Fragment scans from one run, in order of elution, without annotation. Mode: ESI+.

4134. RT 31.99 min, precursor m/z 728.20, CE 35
678.60,100;
677.75,13;
562.49,16;
544.52,61;
543.67,17;
516.95,51;
516.28,11;
390.99,15;
383.08,32;
331.09,71

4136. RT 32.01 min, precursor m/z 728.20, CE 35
696.05,7;
678.59,100;
677.76,19;
562.64,12;
544.50,70;
543.62,9;
516.75,70;
391.08,18;
383.12,31;
331.12,69

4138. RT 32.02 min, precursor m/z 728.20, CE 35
678.62,100;
677.97,19;
562.63,16;
544.38,98;
524.51,10;
516.84,82;
516.16,13;
390.99,15;
383.17,37;
331.16,84

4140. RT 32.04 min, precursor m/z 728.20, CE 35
678.76,100;
678.09,56;
562.75,17;
544.56,97;
543.56,28;
517.00,95;
516.33,28;
391.09,21;
383.06,50;
331.18,95

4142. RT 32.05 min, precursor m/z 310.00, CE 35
282.00,100;
281.16,15;
267.99,61;
247.06,19;
246.04,62;
245.08,26;
244.03,42;
209.09,10;
204.02,20;
202.05,15

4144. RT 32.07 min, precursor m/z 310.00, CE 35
283.01,8;
281.98,100;
280.96,15;
267.94,53;
247.17,17;
246.08,50;
245.15,22;
244.05,34;
203.99,18;
202.08,13

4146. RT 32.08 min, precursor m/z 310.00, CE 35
283.00,12;
282.03,100;
281.03,12;
267.94,55;
247.07,14;
246.09,62;
245.05,21;
244.10,30;
204.12,18;
201.98,12

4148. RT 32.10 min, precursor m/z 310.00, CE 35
283.10,14;
282.02,100;
281.18,17;
268.03,59;
267.24,13;
247.14,18;
246.06,66;
245.03,21;
244.03,40;
204.09,21

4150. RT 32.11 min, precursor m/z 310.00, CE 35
283.00,11;
282.00,100;
281.03,12;
267.95,57;
247.14,15;
246.06,58;
245.06,19;
244.06,37;
204.01,19;
202.00,14

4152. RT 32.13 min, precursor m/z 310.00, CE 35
283.00,12;
281.98,100;
281.01,12;
267.95,64;
247.13,20;
246.02,63;
245.04,21;
244.05,34;
203.97,23;
201.98,10

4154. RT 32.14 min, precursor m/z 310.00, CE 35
283.08,14;
282.01,100;
281.14,18;
267.88,62;
247.07,20;
246.03,65;
245.04,21;
244.06,39;
203.98,22;
202.04,13

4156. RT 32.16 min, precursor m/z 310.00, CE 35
283.00,12;
281.96,100;
281.06,12;
267.96,61;
247.09,18;
245.99,60;
245.04,20;
244.04,45;
203.96,20;
202.02,15

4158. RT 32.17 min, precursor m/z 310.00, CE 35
283.08,12;
281.99,100;
281.13,16;
267.95,53;
267.28,16;
247.14,15;
246.09,62;
245.15,26;
244.10,37;
204.08,22

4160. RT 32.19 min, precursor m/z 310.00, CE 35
283.02,11;
282.07,100;
281.09,12;
267.90,60;
247.11,16;
246.04,65;
245.05,24;
244.04,36;
204.01,19;
202.12,14

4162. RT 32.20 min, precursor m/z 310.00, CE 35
283.10,13;
282.06,100;
281.17,16;
267.96,52;
267.26,12;
247.13,20;
246.05,64;
245.04,21;
244.05,35;
204.07,18

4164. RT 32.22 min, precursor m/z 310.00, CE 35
282.97,13;
281.99,100;
281.04,12;
267.95,58;
247.14,17;
246.04,67;
245.01,20;
244.01,34;
203.97,21;
201.98,13

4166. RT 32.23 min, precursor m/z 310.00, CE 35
283.14,15;
282.06,100;
281.17,21;
267.96,63;
247.05,19;
246.03,69;
245.05,25;
244.07,37;
204.07,22;
202.16,16

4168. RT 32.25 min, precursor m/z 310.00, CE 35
282.92,11;
281.97,100;
281.03,15;
267.93,54;
247.17,17;
246.05,67;
245.05,20;
244.03,32;
203.99,20;
202.04,13

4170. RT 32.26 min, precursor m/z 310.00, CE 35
283.11,12;
282.01,100;
281.08,11;
267.97,64;
247.08,18;
246.08,69;
245.10,21;
244.06,40;
204.11,24;
202.07,14

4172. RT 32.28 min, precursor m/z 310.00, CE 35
283.10,12;
281.99,100;
280.99,11;
267.91,64;
247.08,16;
246.04,54;
245.10,21;
244.04,35;
203.97,19;
202.04,15

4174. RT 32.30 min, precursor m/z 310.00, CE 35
283.10,14;
282.04,100;
281.30,30;
267.96,75;
247.15,22;
246.08,80;
245.06,31;
244.00,42;
204.03,30;
202.12,14

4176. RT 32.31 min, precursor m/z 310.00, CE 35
283.11,11;
282.02,100;
268.00,54;
267.25,12;
247.04,18;
246.03,67;
245.08,26;
244.02,38;
204.01,21;
202.07,12

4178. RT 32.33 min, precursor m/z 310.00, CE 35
283.09,13;
282.01,100;
281.16,20;
267.99,63;
247.09,17;
246.07,68;
245.07,17;
243.99,39;
204.01,19;
202.08,14

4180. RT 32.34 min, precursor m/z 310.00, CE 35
282.00,100;
281.20,19;
267.91,71;
247.15,19;
246.09,71;
245.06,27;
244.02,36;
209.17,14;
204.00,25;
201.99,17

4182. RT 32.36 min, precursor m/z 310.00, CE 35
283.10,12;
282.01,100;
280.94,13;
267.92,57;
247.16,18;
246.09,66;
245.08,21;
244.06,39;
204.05,20;
202.02,16

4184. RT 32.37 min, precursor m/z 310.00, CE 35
283.10,12;
282.02,100;
281.20,20;
267.94,72;
247.04,17;
246.03,67;
245.06,21;
244.05,42;
204.01,24;
202.05,13

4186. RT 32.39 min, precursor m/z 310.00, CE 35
282.01,100;
281.04,11;
267.96,55;
267.27,10;
247.05,17;
246.04,56;
245.11,22;
244.06,38;
204.06,19;
202.03,13

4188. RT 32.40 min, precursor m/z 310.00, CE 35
282.00,100;
280.98,15;
267.98,60;
267.16,14;
247.13,20;
246.06,65;
245.07,25;
244.06,34;
204.08,21;
202.03,12

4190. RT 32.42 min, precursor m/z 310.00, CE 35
283.05,10;
281.98,100;
280.96,11;
267.94,54;
247.06,17;
246.01,61;
244.99,18;
244.03,37;
204.05,20;
201.98,10

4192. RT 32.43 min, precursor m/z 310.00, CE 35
283.09,12;
281.95,100;
280.99,11;
267.94,59;
247.03,16;
246.02,59;
245.06,27;
244.00,38;
203.95,19;
202.07,13

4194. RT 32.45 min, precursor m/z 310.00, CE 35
283.07,13;
282.00,100;
280.97,13;
267.89,62;
247.14,14;
246.05,62;
245.10,23;
244.00,35;
204.09,23;
201.98,14

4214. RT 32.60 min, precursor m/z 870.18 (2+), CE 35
1398.29,3;
1058.70,64;
852.43,3;
718.85,26;
700.39,7;
699.74,100;
602.71,4;
530.07,8;
529.14,5;
340.94,6

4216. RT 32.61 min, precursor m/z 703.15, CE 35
586.64,3;
530.75,4;
362.96,100;
229.02,11;
207.22,4

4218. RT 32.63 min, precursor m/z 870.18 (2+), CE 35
1398.22,4;
1059.71,4;
1058.64,58;
1057.99,10;
719.88,3;
718.89,30;
700.49,9;
699.77,100;
530.09,8;
341.01,5

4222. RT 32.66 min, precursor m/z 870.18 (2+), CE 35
1059.67,10;
1058.62,36;
719.94,4;
718.79,17;
699.92,100;
530.57,2;
529.86,5;
341.04,4

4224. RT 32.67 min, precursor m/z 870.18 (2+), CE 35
1059.83,3;
1058.60,58;
852.73,2;
718.92,33;
701.21,4;
700.39,7;
699.77,100;
698.78,8;
529.86,9;
341.22,5

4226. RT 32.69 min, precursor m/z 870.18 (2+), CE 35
1059.68,4;
1058.62,54;
718.92,22;
700.56,6;
699.79,100;
698.02,3;
602.64,3;
559.17,2;
530.02,10;
340.99,5

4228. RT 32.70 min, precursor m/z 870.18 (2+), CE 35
1059.61,4;
1058.68,46;
1057.96,7;
718.76,31;
706.09,5;
699.84,100;
698.70,6;
697.91,9;
530.10,8;
341.13,4

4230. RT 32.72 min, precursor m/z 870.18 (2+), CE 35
1058.65,53;
718.84,25;
706.27,8;
699.87,100;
698.56,8;
697.79,13;
688.21,4;
559.08,6;
530.03,9;
340.97,5

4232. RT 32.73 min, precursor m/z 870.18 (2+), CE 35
1058.54,57;
718.84,26;
706.17,16;
699.90,100;
698.25,32;
688.30,5;
602.66,4;
559.13,7;
529.96,12;
340.96,5

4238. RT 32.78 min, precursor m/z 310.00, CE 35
283.01,14;
281.93,100;
281.05,19;
267.93,65;
247.11,18;
246.05,60;
245.11,25;
244.01,37;
204.02,22;
202.07,12

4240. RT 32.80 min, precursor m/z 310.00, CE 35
283.09,13;
282.00,100;
281.14,18;
267.96,67;
247.06,19;
246.03,67;
245.06,20;
244.04,39;
204.01,21;
202.02,13

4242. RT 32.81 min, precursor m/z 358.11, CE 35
340.65,25;
315.15,4;
208.09,3;
207.12,100

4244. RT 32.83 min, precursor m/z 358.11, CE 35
340.76,18;
339.98,5;
315.19,2;
208.10,4;
207.12,100

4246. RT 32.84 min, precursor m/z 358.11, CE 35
340.68,23;
339.84,3;
208.16,3;
207.07,100

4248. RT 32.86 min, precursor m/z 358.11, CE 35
340.67,22;
339.59,2;
208.15,3;
207.13,100

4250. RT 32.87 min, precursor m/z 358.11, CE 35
341.06,7;
340.43,17;
339.39,4;
208.18,4;
207.09,100

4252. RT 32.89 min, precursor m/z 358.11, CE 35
340.68,22;
339.88,2;
208.17,3;
207.06,100

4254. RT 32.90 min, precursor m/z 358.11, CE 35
340.96,11;
340.34,12;
208.10,3;
207.10,100

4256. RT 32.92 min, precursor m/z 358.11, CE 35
341.03,10;
340.38,14;
339.63,2;
208.08,3;
207.07,100

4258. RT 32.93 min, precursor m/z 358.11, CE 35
340.81,18;
339.92,6;
208.20,3;
207.08,100

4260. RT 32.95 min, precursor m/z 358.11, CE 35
340.76,19;
339.83,5;
208.20,3;
207.10,100

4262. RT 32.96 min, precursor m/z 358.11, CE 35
340.59,26;
208.10,2;
207.05,100

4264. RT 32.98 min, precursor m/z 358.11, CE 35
340.70,23;
339.88,2;
208.20,2;
207.10,100

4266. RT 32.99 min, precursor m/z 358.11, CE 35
341.15,6;
340.40,17;
208.19,2;
207.12,100

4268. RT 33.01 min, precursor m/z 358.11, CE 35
340.57,27;
208.14,3;
207.10,100

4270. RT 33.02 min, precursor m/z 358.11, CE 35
340.84,19;
340.05,7;
208.17,4;
207.11,100

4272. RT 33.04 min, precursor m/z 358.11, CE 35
340.59,24;
208.18,2;
207.06,100

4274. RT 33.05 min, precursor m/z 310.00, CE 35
283.09,12;
282.02,100;
281.21,18;
267.94,60;
247.14,19;
246.04,74;
245.08,25;
244.05,35;
204.03,24;
201.98,14

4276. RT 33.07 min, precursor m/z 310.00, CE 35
283.07,10;
282.02,100;
280.98,15;
267.94,57;
247.17,16;
246.10,68;
245.07,23;
244.08,37;
203.98,21;
201.94,15

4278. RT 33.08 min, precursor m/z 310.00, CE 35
282.00,100;
281.04,11;
267.96,51;
267.15,12;
247.09,18;
246.03,61;
245.03,20;
244.05,37;
204.08,20;
202.02,13

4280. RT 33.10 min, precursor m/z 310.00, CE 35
282.03,100;
281.19,21;
267.91,60;
267.11,14;
247.13,17;
246.11,63;
245.15,24;
244.07,40;
204.02,22;
202.01,15

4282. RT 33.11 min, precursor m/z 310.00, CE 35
281.99,100;
281.13,24;
279.98,10;
267.92,68;
247.05,21;
246.04,67;
245.05,23;
243.98,42;
203.97,21;
202.00,16

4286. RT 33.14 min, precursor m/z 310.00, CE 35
282.00,100;
280.91,18;
267.95,60;
267.11,9;
247.02,18;
246.01,64;
245.00,23;
244.04,31;
204.13,23;
202.09,13

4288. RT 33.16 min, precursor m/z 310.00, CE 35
282.96,10;
281.97,100;
280.96,15;
267.97,67;
247.16,20;
246.05,61;
245.05,25;
244.02,36;
204.00,22;
202.00,12

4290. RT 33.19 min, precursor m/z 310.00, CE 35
282.01,100;
281.17,20;
267.90,65;
247.10,18;
246.08,70;
245.08,26;
244.04,45;
209.14,12;
204.02,25;
202.00,17

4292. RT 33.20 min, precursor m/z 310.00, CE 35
283.12,12;
281.99,100;
267.86,76;
247.15,16;
246.10,71;
245.10,24;
244.09,37;
209.25,10;
204.07,20;
202.02,14

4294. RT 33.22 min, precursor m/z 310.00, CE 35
283.15,13;
282.06,100;
281.17,21;
267.90,68;
247.13,19;
246.07,74;
245.08,23;
244.05,34;
204.10,21;
202.04,15

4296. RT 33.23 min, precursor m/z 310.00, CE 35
281.99,100;
280.99,11;
268.01,63;
247.06,15;
246.03,67;
245.07,21;
244.06,31;
209.10,11;
203.95,21;
202.03,16

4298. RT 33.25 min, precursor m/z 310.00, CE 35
283.11,13;
282.02,100;
281.05,13;
268.05,54;
247.07,18;
246.03,65;
245.08,21;
244.01,37;
204.02,21;
202.01,10

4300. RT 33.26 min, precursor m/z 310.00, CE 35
283.06,11;
281.98,100;
281.06,16;
267.88,60;
247.21,16;
246.09,66;
245.07,20;
244.03,37;
204.01,22;
201.99,13

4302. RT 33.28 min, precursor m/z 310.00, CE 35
283.09,10;
281.99,100;
281.22,23;
267.95,68;
247.03,20;
245.99,67;
245.03,24;
243.98,38;
203.96,24;
201.97,16

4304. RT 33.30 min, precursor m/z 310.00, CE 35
281.99,100;
281.22,19;
267.91,70;
267.10,13;
247.09,19;
246.05,63;
244.99,22;
243.97,34;
204.03,26;
202.01,13

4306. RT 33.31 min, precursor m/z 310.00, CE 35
281.98,100;
280.99,11;
267.95,57;
267.25,13;
247.07,21;
246.04,61;
245.07,21;
244.05,35;
204.01,19;
201.96,12

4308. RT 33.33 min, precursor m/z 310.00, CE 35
283.09,12;
281.99,100;
280.99,13;
267.93,67;
247.06,17;
246.10,59;
245.16,23;
244.05,36;
204.02,18;
202.05,13

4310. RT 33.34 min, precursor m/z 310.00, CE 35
283.01,11;
281.96,100;
281.08,16;
267.89,63;
247.07,16;
246.07,57;
245.24,25;
244.02,31;
204.08,18;
202.00,11

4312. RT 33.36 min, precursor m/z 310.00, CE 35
281.93,100;
281.00,12;
267.92,54;
247.03,16;
246.04,56;
245.07,25;
244.10,37;
209.23,10;
203.95,18;
202.01,13

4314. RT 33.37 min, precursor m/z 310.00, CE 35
283.07,11;
282.00,100;
281.14,18;
267.95,59;
267.25,17;
247.05,18;
246.04,61;
245.06,21;
244.06,30;
203.98,22

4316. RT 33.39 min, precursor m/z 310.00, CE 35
283.08,13;
281.99,100;
281.21,19;
268.00,62;
247.07,18;
246.05,79;
245.07,25;
244.04,39;
204.02,24;
202.09,15

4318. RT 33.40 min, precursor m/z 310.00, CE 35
283.08,11;
282.03,100;
281.11,14;
267.95,65;
247.20,18;
246.08,65;
245.06,20;
244.05,34;
203.96,20;
202.05,13

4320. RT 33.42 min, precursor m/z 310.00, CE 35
283.07,11;
282.00,100;
281.24,20;
267.92,70;
247.16,19;
246.06,70;
245.08,23;
244.07,38;
204.03,23;
202.06,16

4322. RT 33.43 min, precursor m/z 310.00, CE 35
283.06,11;
282.01,100;
281.17,23;
267.94,67;
247.06,20;
246.05,68;
245.09,24;
244.04,36;
204.05,21;
202.02,12

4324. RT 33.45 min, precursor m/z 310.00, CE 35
283.08,11;
282.00,100;
281.17,18;
267.92,63;
247.14,16;
246.00,61;
245.09,23;
244.03,35;
203.99,22;
202.03,13

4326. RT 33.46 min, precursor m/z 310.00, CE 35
283.02,10;
282.02,100;
281.14,17;
267.93,57;
247.13,17;
246.03,62;
245.00,16;
244.09,37;
204.10,19;
202.14,12

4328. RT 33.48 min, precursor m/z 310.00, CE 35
283.10,12;
282.01,100;
281.15,16;
267.93,56;
247.09,17;
246.10,62;
245.14,21;
244.08,31;
204.03,25;
202.07,15

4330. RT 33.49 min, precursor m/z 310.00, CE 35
283.09,11;
282.05,100;
281.13,15;
267.94,58;
247.13,15;
246.05,61;
245.07,17;
244.08,32;
204.03,20;
202.06,13

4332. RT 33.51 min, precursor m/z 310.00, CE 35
283.11,11;
281.97,100;
280.98,13;
267.95,54;
246.97,15;
246.01,52;
245.00,20;
244.03,37;
204.08,19;
202.06,14

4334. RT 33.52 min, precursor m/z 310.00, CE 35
283.09,17;
281.97,100;
281.25,22;
267.91,70;
247.19,17;
246.08,69;
245.03,22;
244.05,41;
204.00,22;
202.00,17

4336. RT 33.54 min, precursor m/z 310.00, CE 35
283.06,15;
281.99,100;
281.23,17;
267.97,70;
247.11,17;
246.03,75;
245.04,22;
244.04,31;
204.13,22;
202.05,14

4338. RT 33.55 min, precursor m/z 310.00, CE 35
282.01,100;
281.17,20;
267.92,66;
267.12,12;
247.09,14;
246.09,66;
245.18,22;
244.08,40;
204.08,21;
202.05,15

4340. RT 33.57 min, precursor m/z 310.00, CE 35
283.03,11;
282.00,100;
280.96,14;
267.97,63;
247.05,16;
246.05,60;
245.11,24;
244.00,35;
204.12,20;
202.08,13

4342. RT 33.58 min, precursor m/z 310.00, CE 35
282.03,100;
281.19,24;
267.96,66;
267.27,15;
247.09,21;
246.07,72;
245.01,22;
244.03,42;
203.98,25;
202.09,15

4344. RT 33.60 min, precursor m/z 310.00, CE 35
283.10,14;
282.01,100;
281.04,16;
267.95,64;
247.14,19;
246.05,72;
245.08,22;
244.07,36;
204.10,23;
202.06,14

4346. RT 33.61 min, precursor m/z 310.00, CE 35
283.08,12;
281.97,100;
280.99,14;
267.94,63;
247.09,17;
246.07,57;
245.05,22;
244.02,31;
204.04,17;
202.05,13

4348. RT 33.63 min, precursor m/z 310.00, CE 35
283.11,11;
282.02,100;
281.21,17;
267.93,68;
247.01,18;
246.04,67;
245.08,23;
244.05,31;
204.05,23;
202.00,13

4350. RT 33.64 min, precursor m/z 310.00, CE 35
283.00,11;
282.00,100;
280.98,11;
267.96,61;
247.12,19;
246.02,63;
245.06,21;
244.01,41;
204.05,21;
201.97,17

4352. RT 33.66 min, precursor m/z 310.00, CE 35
283.07,12;
282.02,100;
281.11,15;
267.98,59;
247.02,18;
246.03,66;
245.03,19;
244.05,41;
204.12,18;
202.05,13

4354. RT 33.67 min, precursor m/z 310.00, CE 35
283.13,14;
281.99,100;
281.21,25;
267.89,69;
247.17,19;
246.08,71;
245.17,28;
244.04,36;
204.05,24;
202.00,14

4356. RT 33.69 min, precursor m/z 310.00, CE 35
283.07,13;
282.01,100;
281.20,23;
267.94,62;
247.15,21;
246.07,67;
245.10,24;
244.06,40;
204.02,23;
202.02,14

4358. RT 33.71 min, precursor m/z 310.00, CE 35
283.13,13;
282.04,100;
281.02,14;
267.97,65;
247.11,21;
246.06,71;
245.06,21;
244.03,33;
204.02,17;
202.03,9

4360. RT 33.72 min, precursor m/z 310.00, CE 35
283.08,11;
281.97,100;
280.98,12;
267.95,68;
247.10,16;
246.03,67;
245.03,19;
244.04,36;
204.08,18;
202.10,11

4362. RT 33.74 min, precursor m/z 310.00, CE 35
283.11,9;
282.00,100;
281.13,15;
267.96,60;
247.12,16;
246.01,63;
245.01,18;
244.05,27;
204.10,19;
202.12,13

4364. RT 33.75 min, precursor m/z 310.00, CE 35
283.12,11;
282.00,100;
281.22,20;
267.95,61;
247.12,18;
246.05,67;
245.06,21;
244.07,30;
204.10,21;
202.02,13

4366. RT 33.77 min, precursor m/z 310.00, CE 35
283.08,10;
281.99,100;
280.97,12;
267.94,60;
247.04,18;
246.02,61;
245.01,21;
244.02,32;
204.04,20;
202.11,10

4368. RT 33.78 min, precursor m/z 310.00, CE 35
283.10,10;
282.02,100;
281.02,12;
267.95,56;
247.05,16;
246.04,60;
245.07,21;
244.02,29;
204.01,20;
202.05,10

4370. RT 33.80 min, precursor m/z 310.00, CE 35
283.10,15;
281.98,100;
281.14,19;
267.97,61;
247.13,15;
246.01,66;
245.05,21;
244.02,35;
204.07,20;
202.05,15

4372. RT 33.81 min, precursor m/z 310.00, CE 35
283.02,11;
281.97,100;
281.14,19;
267.92,64;
247.16,18;
246.05,66;
245.04,21;
244.01,33;
203.97,20;
202.04,15

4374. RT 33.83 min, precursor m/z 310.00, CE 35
283.10,11;
281.97,100;
281.08,17;
267.93,64;
247.13,17;
246.02,70;
245.03,25;
244.01,38;
204.05,21;
201.98,13

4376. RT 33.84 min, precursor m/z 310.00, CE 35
283.04,11;
281.97,100;
280.95,13;
267.90,54;
247.20,18;
246.06,53;
245.22,22;
244.11,32;
203.99,23;
202.00,13

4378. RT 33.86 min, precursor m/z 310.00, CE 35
283.11,13;
282.01,100;
281.17,17;
267.93,72;
247.09,17;
246.08,74;
245.07,27;
244.06,40;
204.01,25;
202.12,16

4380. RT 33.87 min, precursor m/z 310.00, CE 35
283.09,10;
282.03,100;
281.07,10;
267.99,53;
247.16,17;
246.05,56;
245.10,20;
244.06,30;
204.11,21;
202.16,13

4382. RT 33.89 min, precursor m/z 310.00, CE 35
283.06,12;
281.96,100;
281.09,16;
268.00,62;
247.19,17;
246.06,68;
245.07,22;
243.98,38;
203.95,21;
202.04,15

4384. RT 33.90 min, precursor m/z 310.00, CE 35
283.11,11;
281.99,100;
281.03,14;
267.93,57;
247.04,13;
246.04,61;
245.03,21;
244.04,30;
204.01,21;
201.94,14

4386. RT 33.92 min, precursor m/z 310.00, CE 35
283.01,12;
282.02,100;
281.09,15;
267.95,57;
247.15,15;
246.07,64;
245.08,20;
244.06,32;
204.04,21;
202.04,14

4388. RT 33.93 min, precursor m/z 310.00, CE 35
283.12,13;
282.05,100;
281.04,14;
267.95,59;
247.03,17;
246.03,67;
245.08,19;
244.07,41;
204.11,25;
202.06,14

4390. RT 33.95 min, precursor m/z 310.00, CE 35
283.09,12;
281.98,100;
281.08,15;
267.91,58;
247.17,18;
246.04,66;
245.07,21;
244.03,32;
204.06,20;
201.98,14

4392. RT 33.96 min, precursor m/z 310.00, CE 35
282.02,100;
281.16,15;
267.98,63;
267.16,10;
247.11,15;
246.04,66;
245.07,22;
244.08,36;
204.09,23;
202.03,15

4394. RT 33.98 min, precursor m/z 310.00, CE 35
283.10,11;
282.02,100;
281.06,14;
267.94,57;
247.13,14;
246.00,63;
245.08,19;
244.05,34;
204.10,23;
202.06,13

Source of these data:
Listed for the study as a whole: Arabidopsis thaliana, blank sample
Instrument: LTQ-FT (Thermo Fisher Scientific)
This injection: genotype: wild-type; tissue: leaf; organism: Arabidopsis thaliana
Title: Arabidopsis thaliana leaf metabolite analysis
